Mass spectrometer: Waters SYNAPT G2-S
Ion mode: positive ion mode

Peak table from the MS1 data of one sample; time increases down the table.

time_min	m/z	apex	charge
23.84	549.4838	2.6e2	-
23.84	337.1016	2.4e2	-
23.92	357.0641	1.1e3	-
23.92	238.1816	3.9e2	-
23.92	817.6485	3.9e2	-
23.92	483.1755	3.5e2	-
23.92	539.1658	3.0e2	-
23.92	369.4270	2.8e2	-
23.92	837.7631	2.6e2	-
23.98	688.2041	1.4e3	-
23.98	722.5158	1.0e3	-
23.98	170.1290	4.4e2	-
23.98	278.1080	4.1e2	-
23.98	577.3640	4.1e2	-
23.98	319.2824	3.7e2	-
23.98	551.5002	3.2e2	-
23.98	151.1235	2.8e2	-
24.06	717.3642	4.7e2	-
24.06	810.7420	4.0e2	-
24.06	400.9859	3.1e2	-
24.06	319.1346	3.1e2	-
24.06	311.2692	2.3e2	-
24.11	401.2674	5.6e2	-
24.11	836.7586	4.4e2	-
24.11	768.7042	4.2e2	-
24.11	693.4603	3.8e2	-
24.11	838.2301	3.8e2	-
24.11	479.2764	3.7e2	-
24.11	237.0792	3.6e2	-
24.11	570.5954	3.5e2	-
24.11	784.1504	3.4e2	-
24.11	644.4927	2.7e2	-
24.19	709.1312	6.3e2	-
24.19	665.4150	3.8e2	-
24.19	823.7593	3.1e2	-
24.19	210.2022	2.6e2	-
24.25	348.1589	3.1e2	-
24.25	496.4187	3.1e2	-
24.25	437.2054	2.5e2	-
24.31	343.0159	4.7e2	-
24.31	445.2224	4.1e2	-
24.31	843.6833	3.5e2	-
24.31	520.3286	3.3e2	-
24.31	652.4069	2.6e2	-
24.39	259.2797	2.6e2	-
24.45	292.1907	3.9e2	-
24.53	289.1424	8.1e2	-
24.53	753.2351	4.8e2	-
24.53	332.2090	4.0e2	-
24.53	431.0851	3.9e2	-
24.53	165.1389	2.8e2	-
24.59	367.1579	3.1e2	-
24.59	329.2102	2.8e2	-
24.67	373.2181	3.0e2	-
